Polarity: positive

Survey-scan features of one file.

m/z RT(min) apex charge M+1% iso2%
535.497 15.26 2.3e1 - - -
603.555 15.26 1.5e1 - - -
492.444 15.26 1.4e1 - - -
663.640 15.26 1.3e1 - - -
100.011 15.27 6.3e1 - - -
512.517 15.27 3.5e1 - - -
600.544 15.27 2.4e1 - - -
593.575 15.27 2.2e1 - - -
688.672 15.27 1.8e1 - - -
587.522 15.27 1.8e1 - - -
637.633 15.27 1.5e1 - - -
617.562 15.27 1.4e1 - - -
186.981 15.28 6.0e1 - - -
540.540 15.28 4.5e1 - - -
482.466 15.28 2.7e1 - - -
555.559 15.28 2.3e1 - - -
565.558 15.28 2.0e1 - - -
586.525 15.28 2.0e1 - - -
552.545 15.29 5.2e1 - - -
596.605 15.29 3.2e1 - - -
646.623 15.29 3.2e1 1 56 -
546.495 15.29 3.1e1 - - -
539.529 15.29 2.7e1 - - -
540.552 15.29 2.7e1 - - -
554.442 15.29 1.6e1 - - -
514.522 15.29 1.5e1 - - -
533.481 15.29 1.5e1 - - -
536.511 15.30 4.5e1 - - -
554.559 15.30 3.3e1 - - -
146.978 15.30 2.5e1 - - -
580.207 15.30 2.1e1 - - -
475.248 15.30 1.6e1 - - -
102.129 15.30 1.5e1 - - -
471.333 15.31 6.7e1 - - -
652.650 15.31 2.4e1 - - -
709.120 15.31 2.2e1 - - -
471.322 15.31 6.0e1 1 48 -
565.544 15.31 2.8e1 - - -
586.532 15.31 2.1e1 - - -
286.902 15.31 1.7e1 - - -
575.536 15.31 1.5e1 - - -
529.248 15.32 6.7e1 - - -
604.577 15.32 3.6e1 - - -
534.496 15.32 3.5e1 - - -
624.635 15.32 3.2e1 - - -
674.652 15.32 2.9e1 - - -
521.482 15.32 1.6e1 - - -
371.101 15.33 6.0e1 - - -
165.990 15.33 5.5e1 - - -
562.124 15.33 3.5e1 1 55 -
467.269 15.33 3.0e1 - - -
577.544 15.33 2.6e1 - - -
563.543 15.33 2.2e1 - - -
644.619 15.33 2.0e1 - - -
928.237 15.33 1.5e1 - - -
1013.524 15.33 1.3e1 - - -
114.015 15.34 2.7e1 - - -
482.469 15.34 2.2e1 - - -
641.131 15.34 1.9e1 - - -
642.610 15.34 1.8e1 - - -
393.210 15.34 1.6e1 - - -
475.238 15.34 1.4e1 - - -
564.538 15.35 5.0e1 - - -
574.532 15.35 3.4e1 - - -
284.909 15.35 3.4e1 - - -
621.618 15.35 3.0e1 - - -
638.660 15.35 2.4e1 - - -
302.975 15.35 2.2e1 - - -
670.619 15.35 2.0e1 - - -
692.702 15.35 1.8e1 - - -
542.574 15.35 1.7e1 - - -
645.609 15.35 1.4e1 - - -
314.281 15.36 3.9e1 - - -
560.520 15.36 3.4e1 - - -
156.989 15.36 2.4e1 - - -
700.668 15.36 1.7e1 - - -
497.486 15.36 1.5e1 - - -
124.964 15.36 1.3e1 - - -
590.558 15.36 4.5e1 - - -
552.538 15.36 4.5e1 - - -
138.979 15.36 3.5e1 - - -
635.628 15.36 2.6e1 - - -
619.597 15.36 2.1e1 - - -
167.985 15.36 1.9e1 - - -
554.432 15.36 1.9e1 - - -
536.518 15.37 5.5e1 - - -
632.614 15.37 3.2e1 - - -
646.629 15.37 3.0e1 - - -
506.465 15.37 2.9e1 - - -
100.959 15.37 2.5e1 - - -
492.450 15.37 1.9e1 - - -
511.493 15.37 1.6e1 - - -
113.961 15.37 1.5e1 - - -
270.279 15.38 5.5e1 - - -
548.515 15.38 4.7e1 1 51 -
223.992 15.38 4.1e1 - - -
648.642 15.38 3.9e1 - - -
520.487 15.38 2.7e1 - - -
553.551 15.38 2.4e1 - - -
658.622 15.38 2.3e1 - - -
628.587 15.38 2.3e1 - - -
672.640 15.38 2.3e1 - - -
441.301 15.38 1.9e1 - - -
697.140 15.38 1.5e1 - - -
506.241 15.38 1.3e1 - - -
604.569 15.39 4.4e1 - - -
676.662 15.39 3.2e1 - - -
505.249 15.39 3.1e1 - - -
450.375 15.39 2.6e1 - - -
702.676 15.39 2.4e1 1 47 -
256.910 15.39 2.1e1 - - -
607.591 15.39 2.1e1 - - -
605.580 15.39 2.0e1 - - -
509.496 15.39 1.9e1 - - -
680.703 15.39 1.8e1 - - -
475.230 15.39 1.7e1 - - -
478.436 15.39 1.3e1 - - -
524.516 15.40 5.0e1 - - -
413.268 15.40 2.4e1 - - -
338.342 15.40 1.8e1 - - -
504.457 15.40 1.5e1 - - -
692.619 15.41 3.7e1 - - -
449.260 15.41 2.5e1 - - -
591.561 15.41 2.4e1 - - -
565.545 15.41 2.2e1 - - -
422.355 15.41 1.5e1 - - -
145.958 15.42 4.9e1 - - -
674.652 15.42 3.1e1 - - -
515.357 15.42 2.5e1 - - -
589.544 15.42 2.4e1 - - -
651.656 15.42 2.3e1 - - -
413.258 15.42 2.1e1 - - -
698.634 15.42 1.8e1 - - -
645.615 15.42 1.8e1 - - -
609.192 15.42 1.5e1 - - -
618.585 15.42 5.6e1 - - -
634.622 15.42 4.8e1 - - -
596.597 15.42 3.8e1 - - -
101.010 15.42 3.0e1 - - -
614.569 15.42 2.7e1 - - -
302.980 15.42 2.2e1 - - -
558.498 15.42 2.2e1 - - -
688.671 15.42 2.1e1 - - -
140.961 15.42 1.6e1 - - -
301.142 15.42 1.4e1 - - -
539.204 15.42 1.4e1 - - -
602.562 15.43 3.3e1 - - -
652.667 15.43 2.7e1 - - -
678.675 15.43 2.4e1 - - -
100.959 15.43 2.2e1 - - -
637.635 15.43 1.6e1 - - -
536.514 15.44 5.3e1 - - -
182.964 15.44 5.3e1 - - -
604.584 15.44 4.4e1 - - -
480.433 15.44 2.1e1 - - -
629.571 15.44 1.9e1 - - -
256.914 15.44 1.8e1 - - -
509.479 15.44 1.7e1 - - -
575.538 15.44 1.7e1 - - -
475.244 15.44 1.4e1 - - -
538.521 15.45 5.1e1 - - -
317.280 15.45 4.7e1 - - -
616.583 15.45 3.9e1 - - -
635.633 15.45 2.9e1 - - -
633.608 15.45 2.7e1 - - -
625.642 15.45 1.8e1 - - -
704.694 15.45 1.8e1 - - -
145.955 15.46 5.4e1 - - -
146.983 15.46 3.2e1 - - -
546.496 15.46 2.9e1 - - -
542.563 15.46 2.6e1 - - -
549.523 15.46 2.4e1 - - -
482.466 15.46 2.4e1 - - -
590.558 15.47 4.7e1 - - -
606.586 15.47 4.6e1 - - -
577.557 15.47 2.3e1 - - -
521.482 15.47 1.9e1 - - -
427.297 15.47 3.6e1 - - -
568.581 15.47 3.4e1 - - -
563.531 15.47 3.1e1 - - -
539.538 15.47 2.7e1 - - -
523.501 15.47 2.4e1 - - -
603.558 15.47 2.1e1 - - -
241.887 15.47 2.0e1 - - -
675.665 15.47 1.7e1 - - -
552.547 15.48 5.8e1 - - -
554.557 15.48 4.7e1 - - -
686.663 15.48 2.1e1 - - -
525.513 15.48 1.9e1 - - -
383.272 15.49 6.7e1 - - -
540.543 15.49 4.9e1 - - -
223.991 15.49 3.8e1 - - -
676.674 15.49 3.4e1 - - -
658.630 15.49 3.0e1 - - -
124.970 15.49 1.4e1 - - -
500.520 15.49 1.4e1 - - -
245.882 15.50 3.7e1 - - -
453.785 15.50 3.0e1 - - -
702.688 15.50 2.3e1 - - -
666.689 15.50 1.9e1 - - -
338.343 15.50 1.6e1 - - -
697.160 15.50 1.5e1 - - -
498.504 15.51 3.2e1 - - -
579.558 15.51 2.9e1 - - -
537.518 15.51 2.8e1 - - -
511.507 15.51 1.7e1 - - -
698.650 15.51 1.5e1 - - -
552.541 15.52 5.7e1 - - -
576.546 15.52 4.6e1 1 51 -
588.538 15.52 3.0e1 - - -
600.546 15.52 3.0e1 - - -
532.483 15.52 2.9e1 - - -
643.607 15.52 1.5e1 - - -
182.961 15.53 4.5e1 - - -
646.620 15.53 3.6e1 - - -
138.977 15.53 2.8e1 - - -
621.609 15.53 2.6e1 - - -
637.650 15.53 2.6e1 - - -
484.485 15.53 2.4e1 - - -
649.641 15.53 2.3e1 - - -
167.991 15.53 1.5e1 - - -
538.534 15.53 5.4e1 - - -
565.552 15.53 2.7e1 - - -
617.561 15.53 2.3e1 - - -
645.598 15.53 2.0e1 - - -
492.449 15.53 1.7e1 - - -
480.451 15.53 1.7e1 - - -
314.271 15.53 1.5e1 - - -
560.512 15.54 3.5e1 - - -
542.561 15.54 2.4e1 - - -
494.460 15.54 2.4e1 - - -
568.573 15.55 4.6e1 - - -
510.497 15.55 4.1e1 - - -
644.609 15.55 3.1e1 - - -
556.567 15.55 2.8e1 - - -
678.694 15.55 2.6e1 - - -
496.482 15.55 2.5e1 - - -
317.286 15.55 1.8e1 - - -
691.703 15.55 1.6e1 - - -
468.452 15.55 1.5e1 - - -
113.967 15.55 1.4e1 - - -
608.605 15.56 5.3e1 - - -
670.635 15.56 2.5e1 - - -
532.492 15.56 2.4e1 - - -
704.689 15.56 2.2e1 - - -
715.183 15.56 1.7e1 - - -
582.591 15.57 4.9e1 - - -
660.640 15.57 4.1e1 - - -
692.697 15.57 2.7e1 - - -
575.519 15.57 2.3e1 - - -
622.624 15.58 5.3e1 - - -
186.982 15.58 5.0e1 - - -
664.665 15.58 3.8e1 - - -
579.571 15.58 2.9e1 - - -
633.598 15.58 2.9e1 - - -
284.906 15.58 2.7e1 - - -
718.731 15.58 1.4e1 - - -
243.887 15.58 5.2e1 - - -
672.636 15.58 3.0e1 - - -
515.355 15.58 2.2e1 - - -
583.585 15.58 2.0e1 - - -
103.958 15.58 1.8e1 - - -
167.985 15.58 1.4e1 - - -
548.516 15.59 4.7e1 - - -
496.487 15.59 3.4e1 - - -
142.990 15.59 3.3e1 - - -
577.547 15.59 2.6e1 - - -
628.577 15.59 2.4e1 - - -
541.197 15.59 2.2e1 - - -
576.552 15.60 5.5e1 - - -
648.636 15.60 4.5e1 - - -
632.609 15.60 4.2e1 - - -
622.616 15.60 4.1e1 - - -
690.672 15.60 2.8e1 - - -
623.632 15.60 2.7e1 - - -
558.503 15.60 2.2e1 - - -
535.505 15.60 2.1e1 - - -
511.496 15.60 2.1e1 - - -
716.707 15.60 1.8e1 - - -
504.459 15.60 1.4e1 - - -
552.546 15.61 6.6e1 1 44 -
243.884 15.61 6.2e1 - - -
223.989 15.61 3.5e1 - - -
383.273 15.61 3.1e1 - - -
245.878 15.61 3.0e1 - - -
614.558 15.61 2.3e1 - - -
704.700 15.61 2.2e1 - - -
273.167 15.61 1.9e1 - - -
661.654 15.61 1.7e1 - - -
613.546 15.61 1.4e1 - - -
226.958 15.61 1.3e1 - - -
301.137 15.61 1.3e1 - - -
526.528 15.62 4.6e1 - - -
621.611 15.62 3.6e1 - - -
146.978 15.62 3.4e1 - - -
656.609 15.62 2.8e1 - - -
413.267 15.62 2.6e1 - - -
286.910 15.62 1.9e1 - - -
136.023 15.62 1.6e1 - - -
608.614 15.63 5.7e1 - - -
635.630 15.63 2.9e1 - - -
547.497 15.63 1.9e1 - - -
645.605 15.63 1.9e1 - - -
244.882 15.63 1.4e1 - - -
182.968 15.64 4.9e1 - - -
536.517 15.64 4.8e1 - - -
165.993 15.64 3.7e1 - - -
676.660 15.64 3.6e1 - - -
589.545 15.64 2.8e1 - - -
532.484 15.64 2.4e1 - - -
528.541 15.64 2.2e1 - - -
101.008 15.64 2.1e1 - - -
110.016 15.64 1.4e1 - - -
554.559 15.64 5.9e1 - - -
568.575 15.64 5.3e1 - - -
610.615 15.64 4.9e1 - - -
142.991 15.64 2.9e1 - - -
584.604 15.64 2.5e1 - - -
687.648 15.64 2.0e1 - - -
643.595 15.64 1.8e1 - - -
492.447 15.64 1.5e1 - - -
494.812 15.64 1.5e1 - - -
928.253 15.64 1.4e1 - - -
602.562 15.65 3.9e1 - - -
616.577 15.65 3.8e1 - - -
510.498 15.65 3.7e1 - - -
605.577 15.65 3.5e1 - - -
577.556 15.65 2.7e1 - - -
582.595 15.66 4.5e1 - - -
624.642 15.66 4.4e1 - - -
666.670 15.66 3.6e1 - - -
564.544 15.67 6.5e1 - - -
649.648 15.67 2.9e1 - - -
146.985 15.67 2.6e1 - - -
568.444 15.67 2.4e1 - - -
626.558 15.67 2.3e1 - - -
505.255 15.67 2.1e1 - - -
570.493 15.67 2.0e1 - - -
638.651 15.68 4.0e1 - - -
570.597 15.68 2.6e1 - - -
525.517 15.68 2.3e1 - - -
702.672 15.68 2.1e1 - - -
720.720 15.68 1.9e1 - - -
732.716 15.68 1.8e1 - - -
521.485 15.68 1.4e1 - - -
594.590 15.69 6.9e1 - - -
623.631 15.69 2.8e1 - - -
284.908 15.69 2.2e1 - - -
700.660 15.69 2.0e1 - - -
594.598 15.69 5.9e1 - - -
634.615 15.69 5.4e1 - - -
339.341 15.69 1.7e1 - - -
740.692 15.69 1.4e1 - - -
124.088 15.69 1.3e1 - - -
586.539 15.70 2.9e1 - - -
537.518 15.70 2.8e1 - - -
555.567 15.70 2.7e1 - - -
539.531 15.70 2.6e1 - - -
573.391 15.70 2.2e1 - - -
301.147 15.70 2.0e1 - - -
158.966 15.70 1.5e1 - - -
406.332 15.71 6.0e1 - - -
702.695 15.71 2.7e1 - - -
617.578 15.71 2.6e1 - - -
427.303 15.71 2.6e1 - - -
672.638 15.72 3.8e1 - - -
652.672 15.72 3.8e1 - - -
690.688 15.72 3.8e1 - - -
602.569 15.72 3.4e1 - - -
560.512 15.72 3.3e1 - - -
670.629 15.72 2.7e1 - - -
704.712 15.72 2.5e1 - - -
100.960 15.72 1.8e1 - - -
245.881 15.72 1.7e1 - - -
689.681 15.72 1.7e1 - - -
102.128 15.72 1.4e1 - - -
500.504 15.72 1.3e1 - - -
524.520 15.73 5.8e1 - - -
540.553 15.73 5.0e1 - - -
338.339 15.73 4.9e1 - - -
582.599 15.73 4.5e1 1 40 -
534.500 15.73 3.9e1 - - -
546.494 15.73 3.1e1 - - -
682.651 15.73 2.7e1 - - -
647.631 15.73 2.7e1 - - -
656.600 15.73 2.6e1 - - -
441.295 15.73 2.1e1 - - -
138.980 15.73 2.0e1 - - -
453.778 15.73 1.8e1 - - -
624.634 15.74 5.0e1 - - -
574.525 15.74 4.4e1 - - -
565.552 15.74 3.2e1 - - -
498.503 15.74 3.0e1 - - -
532.490 15.74 2.4e1 - - -
677.675 15.74 2.0e1 - - -
708.726 15.74 1.8e1 - - -
673.657 15.74 1.7e1 - - -
519.470 15.74 1.4e1 - - -
654.705 15.74 1.4e1 - - -
744.727 15.74 1.3e1 - - -
